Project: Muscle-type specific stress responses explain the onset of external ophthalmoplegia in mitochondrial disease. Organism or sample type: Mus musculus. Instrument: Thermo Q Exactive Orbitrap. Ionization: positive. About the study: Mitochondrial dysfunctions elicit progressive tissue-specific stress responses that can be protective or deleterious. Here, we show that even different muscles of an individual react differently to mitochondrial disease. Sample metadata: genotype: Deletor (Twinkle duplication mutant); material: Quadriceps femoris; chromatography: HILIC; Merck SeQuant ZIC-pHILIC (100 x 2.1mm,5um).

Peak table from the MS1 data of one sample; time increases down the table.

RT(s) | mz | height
116 | 305.211 | 4.9e5
116 | 225.221 | 4.7e5
116 | 372.274 | 4.5e5
116 | 394.353 | 4.4e5
116 | 303.232 | 4.2e5
116 | 217.195 | 4.2e5
116 | 450.379 | 3.9e5
116 | 372.347 | 3.9e5
116 | 460.327 | 3.5e5
116 | 261.221 | 3.2e5
116 | 353.268 | 3.2e5
117 | 315.253 | 2.1e6
117 | 311.222 | 2.0e6
117 | 315.196 | 1.3e6
117 | 295.190 | 1.1e6
117 | 325.238 | 1.1e6
117 | 299.222 | 1.1e6
117 | 281.211 | 1.0e6
117 | 257.211 | 1.0e6
117 | 344.243 | 1.0e6
117 | 316.249 | 9.1e5
117 | 331.248 | 8.6e5
117 | 358.259 | 8.3e5
117 | 337.237 | 7.4e5
117 | 292.227 | 7.4e5
117 | 346.259 | 6.7e5
117 | 291.195 | 6.4e5
117 | 275.201 | 6.2e5
117 | 460.254 | 6.1e5
117 | 381.202 | 5.9e5
117 | 267.232 | 5.9e5
117 | 337.274 | 5.9e5
117 | 306.243 | 5.8e5
117 | 325.216 | 4.8e5
117 | 335.221 | 4.6e5
117 | 354.337 | 4.4e5
117 | 423.275 | 4.3e5
117 | 339.253 | 4.2e5
117 | 277.180 | 4.2e5
117 | 341.233 | 4.1e5
117 | 440.358 | 4.1e5
117 | 332.243 | 4.0e5
117 | 312.217 | 3.9e5
117 | 374.196 | 3.9e5
117 | 249.221 | 3.8e5
117 | 315.204 | 3.7e5
117 | 386.254 | 3.3e5
117 | 342.300 | 3.1e5
117 | 334.295 | 3.0e5
117 | 380.337 | 2.9e5
117 | 458.312 | 2.9e5
117 | 355.248 | 2.8e5
118 | 293.211 | 2.2e6
118 | 282.279 | 1.8e6
118 | 317.269 | 1.6e6
118 | 283.227 | 1.2e6
118 | 462.343 | 1.1e6
118 | 321.241 | 8.6e5
118 | 373.295 | 6.5e5
118 | 287.164 | 6.3e5
118 | 369.170 | 6.2e5
118 | 311.186 | 6.1e5
118 | 386.196 | 6.0e5
118 | 235.206 | 6.0e5
118 | 279.159 | 5.1e5
118 | 263.201 | 4.4e5
118 | 301.238 | 4.2e5
118 | 324.254 | 4.0e5
118 | 327.008 | 3.9e5
118 | 350.233 | 3.8e5
118 | 256.264 | 3.0e5
118 | 376.269 | 2.9e5
118 | 364.249 | 2.9e5
118 | 400.306 | 2.3e5
119 | 237.112 | 9.0e5
119 | 303.195 | 8.1e5
119 | 255.232 | 7.3e5
119 | 298.274 | 7.2e5
119 | 246.153 | 6.8e5
119 | 286.238 | 6.4e5
119 | 327.217 | 5.3e5
119 | 362.290 | 5.1e5
119 | 362.759 | 4.1e5
119 | 331.191 | 4.0e5
119 | 310.238 | 3.8e5
119 | 328.285 | 3.7e5
119 | 293.248 | 3.7e5
119 | 329.005 | 3.7e5
119 | 388.269 | 3.3e5
119 | 380.183 | 3.1e5
120 | 322.238 | 2.2e6
120 | 485.359 | 1.7e6
120 | 105.070 | 1.6e6
120 | 229.180 | 1.5e6
120 | 239.128 | 1.4e6
120 | 81.045 | 1.4e6
120 | 271.191 | 1.4e6
120 | 253.180 | 1.3e6
120 | 308.222 | 1.2e6
120 | 296.259 | 1.2e6
120 | 280.264 | 1.2e6
120 | 121.065 | 1.1e6
120 | 130.159 | 1.1e6
120 | 193.139 | 1.1e6
120 | 289.180 | 1.1e6
120 | 251.201 | 1.0e6
120 | 203.143 | 9.5e5
120 | 288.217 | 9.5e5
120 | 255.196 | 9.1e5
120 | 97.040 | 9.0e5
120 | 61.040 | 8.9e5
120 | 118.065 | 8.8e5
120 | 213.185 | 8.6e5
120 | 287.222 | 7.8e5
120 | 113.060 | 7.2e5
120 | 135.117 | 7.0e5
120 | 279.195 | 6.9e5
120 | 360.274 | 6.6e5
120 | 215.143 | 6.1e5
120 | 357.311 | 6.0e5
120 | 161.096 | 5.8e5
120 | 275.169 | 5.8e5
120 | 119.049 | 5.6e5
120 | 314.233 | 5.3e5
120 | 307.190 | 5.2e5
120 | 265.216 | 5.1e5
120 | 396.332 | 5.1e5
120 | 320.207 | 4.9e5
120 | 299.186 | 4.9e5
120 | 250.191 | 4.8e5
120 | 102.091 | 4.7e5
120 | 336.217 | 4.7e5
120 | 308.280 | 4.5e5
120 | 329.233 | 4.5e5
120 | 343.248 | 4.5e5
120 | 339.217 | 4.1e5
120 | 340.248 | 3.8e5
120 | 333.207 | 3.5e5
120 | 287.185 | 3.4e5
120 | 555.364 | 2.9e5
121 | 309.206 | 1.8e6
121 | 239.164 | 1.8e6
121 | 257.175 | 1.8e6
121 | 273.170 | 1.7e6
121 | 259.154 | 1.6e6
121 | 241.180 | 1.1e6
121 | 249.185 | 1.1e6
121 | 249.206 | 1.0e6
121 | 199.169 | 1.0e6
121 | 329.280 | 9.0e5
121 | 318.228 | 8.5e5
121 | 328.248 | 8.3e5
121 | 304.212 | 8.1e5
121 | 237.185 | 8.0e5
121 | 225.185 | 8.0e5
121 | 219.174 | 7.5e5
121 | 294.243 | 7.4e5
121 | 345.264 | 6.9e5
121 | 309.170 | 6.6e5
121 | 325.201 | 6.2e5
121 | 235.169 | 6.1e5
121 | 265.196 | 6.0e5
121 | 338.232 | 5.4e5
121 | 297.206 | 5.2e5
121 | 190.050 | 5.2e5
121 | 257.138 | 5.2e5
121 | 301.180 | 4.8e5
121 | 281.102 | 4.8e5
121 | 263.164 | 4.7e5
121 | 357.170 | 4.7e5
121 | 361.274 | 4.7e5
121 | 352.306 | 4.6e5
121 | 264.196 | 4.6e5
121 | 207.175 | 4.6e5
121 | 358.222 | 4.5e5
121 | 271.154 | 4.4e5
121 | 570.283 | 4.4e5
121 | 258.116 | 4.3e5
121 | 352.248 | 4.3e5
121 | 312.253 | 4.1e5
121 | 328.212 | 4.1e5
121 | 251.164 | 4.0e5
121 | 480.354 | 3.8e5
121 | 445.234 | 3.8e5
121 | 379.249 | 3.5e5
121 | 394.256 | 3.5e5
121 | 342.228 | 3.5e5
121 | 337.201 | 3.4e5
121 | 344.207 | 3.3e5
122 | 248.149 | 2.1e6
122 | 215.164 | 1.2e6
122 | 281.175 | 8.5e5
122 | 265.144 | 8.3e5
122 | 253.144 | 8.2e5
122 | 245.139 | 7.8e5
122 | 254.212 | 6.2e5
122 | 321.206 | 5.9e5
122 | 384.296 | 5.6e5
122 | 320.222 | 5.5e5
122 | 227.201 | 5.4e5
122 | 239.201 | 5.0e5
122 | 273.206 | 4.9e5
122 | 296.186 | 4.5e5
122 | 430.204 | 3.9e5
122 | 374.290 | 3.7e5
122 | 390.249 | 3.6e5
122 | 353.232 | 2.9e5
124 | 199.097 | 1.7e6
124 | 217.144 | 1.6e6
124 | 227.164 | 1.5e6
124 | 203.128 | 1.3e6
124 | 262.165 | 1.1e6
124 | 255.159 | 9.7e5
124 | 283.191 | 8.6e5
124 | 258.170 | 7.0e5
124 | 272.222 | 6.9e5
124 | 404.229 | 6.3e5
124 | 278.248 | 5.4e5
124 | 289.238 | 4.7e5
124 | 276.217 | 4.3e5
124 | 261.134 | 4.2e5
124 | 266.233 | 3.6e5
124 | 409.162 | 3.4e5
125 | 231.123 | 2.2e6
125 | 433.242 | 1.8e6
125 | 272.259 | 1.8e6
125 | 233.138 | 1.7e6
125 | 243.159 | 1.5e6
125 | 221.117 | 1.5e6
125 | 195.138 | 1.4e6
125 | 191.164 | 1.3e6
125 | 185.154 | 1.2e6
125 | 209.154 | 1.0e6
125 | 167.070 | 1.0e6
125 | 266.139 | 9.4e5
125 | 237.149 | 9.0e5
125 | 326.254 | 8.8e5
125 | 185.081 | 8.2e5
125 | 123.081 | 7.7e5
125 | 272.186 | 7.5e5
125 | 171.138 | 7.4e5
125 | 286.202 | 7.4e5
125 | 306.191 | 7.3e5
125 | 267.159 | 7.3e5
125 | 247.154 | 7.0e5
125 | 306.207 | 6.8e5
125 | 171.065 | 5.6e5
125 | 250.152 | 5.6e5
125 | 147.081 | 5.5e5
125 | 256.154 | 5.4e5
125 | 189.128 | 5.3e5
125 | 101.060 | 5.2e5
125 | 231.159 | 5.1e5
125 | 294.191 | 4.8e5
125 | 256.227 | 4.7e5
125 | 331.231 | 4.6e5
125 | 294.207 | 4.3e5
125 | 278.160 | 4.2e5
125 | 304.248 | 4.0e5
125 | 463.326 | 3.7e5
125 | 280.155 | 3.2e5
126 | 195.102 | 2.1e6
126 | 348.202 | 2.0e6
126 | 225.149 | 1.9e6
126 | 175.112 | 1.7e6
126 | 181.122 | 1.5e6
126 | 309.227 | 1.4e6
126 | 201.149 | 1.4e6
126 | 360.238 | 1.3e6
126 | 393.251 | 1.3e6
126 | 211.169 | 1.2e6
126 | 137.060 | 1.2e6
126 | 527.297 | 9.9e5
126 | 249.112 | 9.8e5
126 | 213.112 | 9.2e5
126 | 234.170 | 9.0e5
126 | 223.169 | 8.9e5
126 | 191.107 | 8.3e5
126 | 269.175 | 7.5e5
126 | 332.207 | 7.4e5
126 | 334.186 | 7.3e5
126 | 183.078 | 6.3e5
126 | 219.123 | 6.2e5
126 | 280.191 | 6.1e5
126 | 250.165 | 6.1e5
126 | 240.196 | 5.9e5
126 | 390.213 | 5.5e5
126 | 139.112 | 5.5e5
126 | 242.212 | 5.3e5
126 | 247.133 | 4.9e5
126 | 362.218 | 4.8e5
126 | 608.385 | 4.8e5
126 | 203.092 | 4.8e5
126 | 264.160 | 4.7e5
126 | 265.180 | 4.6e5
126 | 121.029 | 4.4e5
126 | 322.201 | 4.0e5
126 | 284.186 | 3.9e5
126 | 278.175 | 3.8e5
126 | 277.165 | 3.4e5
126 | 323.186 | 3.2e5
126 | 217.163 | 3.1e5
127 | 185.117 | 2.0e6
127 | 252.160 | 1.8e6
127 | 304.176 | 1.4e6
127 | 227.128 | 1.3e6
127 | 278.152 | 1.2e6
127 | 197.154 | 1.1e6
127 | 229.107 | 1.0e6
127 | 300.217 | 8.0e5
127 | 204.106 | 8.0e5
127 | 258.207 | 7.1e5
127 | 331.175 | 6.4e5
127 | 244.155 | 6.2e5
127 | 348.275 | 6.2e5
127 | 418.280 | 6.1e5
127 | 349.186 | 6.1e5
127 | 362.181 | 5.8e5
127 | 288.181 | 5.7e5
127 | 175.148 | 5.2e5
127 | 376.233 | 4.6e5
127 | 261.149 | 3.7e5
128 | 207.159 | 9.4e5
128 | 225.112 | 9.2e5
128 | 232.118 | 6.9e5
128 | 250.144 | 6.5e5
128 | 233.153 | 5.4e5
128 | 306.155 | 5.3e5
128 | 243.123 | 4.6e5
128 | 205.159 | 4.1e5
129 | 173.081 | 1.1e6
129 | 149.060 | 1.1e6
129 | 193.159 | 7.7e5
129 | 564.359 | 7.7e5
129 | 231.138 | 6.3e5
129 | 256.191 | 5.1e5
129 | 300.181 | 4.6e5
129 | 199.181 | 3.7e5
129 | 219.102 | 3.5e5
131 | 167.107 | 1.8e6
131 | 200.201 | 1.7e6
131 | 366.213 | 1.7e6
131 | 229.144 | 1.7e6
131 | 209.117 | 1.4e6
131 | 238.121 | 1.4e6
131 | 205.122 | 1.4e6
131 | 221.154 | 1.4e6
131 | 223.133 | 1.3e6
131 | 183.138 | 1.2e6
131 | 107.049 | 1.2e6
131 | 290.160 | 1.2e6
131 | 301.165 | 1.2e6
131 | 520.333 | 1.2e6
131 | 153.091 | 1.0e6
131 | 158.154 | 9.6e5
131 | 194.118 | 9.3e5
131 | 277.141 | 9.2e5
131 | 177.091 | 8.6e5
131 | 332.171 | 7.8e5
131 | 167.143 | 6.9e5
131 | 274.165 | 6.7e5
131 | 192.138 | 6.0e5
131 | 287.149 | 5.6e5
131 | 125.096 | 5.4e5
131 | 478.294 | 5.3e5
131 | 245.231 | 5.0e5
131 | 273.133 | 4.8e5
131 | 226.217 | 4.4e5
131 | 259.191 | 4.2e5
131 | 376.190 | 4.1e5
131 | 520.275 | 3.4e5
131 | 141.128 | 3.2e5
131 | 317.160 | 3.0e5
132 | 217.107 | 2.0e6
132 | 200.165 | 2.0e6
132 | 232.133 | 2.0e6
132 | 188.128 | 2.0e6
132 | 214.180 | 2.0e6
132 | 476.307 | 1.8e6
132 | 346.223 | 1.7e6
132 | 211.133 | 1.6e6
132 | 222.149 | 1.4e6
132 | 180.160 | 1.3e6
132 | 234.149 | 8.6e5
132 | 172.170 | 8.3e5
132 | 266.174 | 7.2e5
132 | 149.096 | 7.1e5
132 | 352.197 | 6.7e5
132 | 220.133 | 5.9e5
132 | 350.218 | 5.7e5
132 | 314.218 | 5.2e5
132 | 578.339 | 5.2e5
132 | 133.101 | 5.1e5
132 | 208.170 | 5.0e5
132 | 180.175 | 4.8e5
132 | 320.171 | 4.4e5
132 | 230.139 | 4.3e5
132 | 224.165 | 4.2e5
132 | 260.150 | 4.0e5
132 | 203.107 | 3.5e5
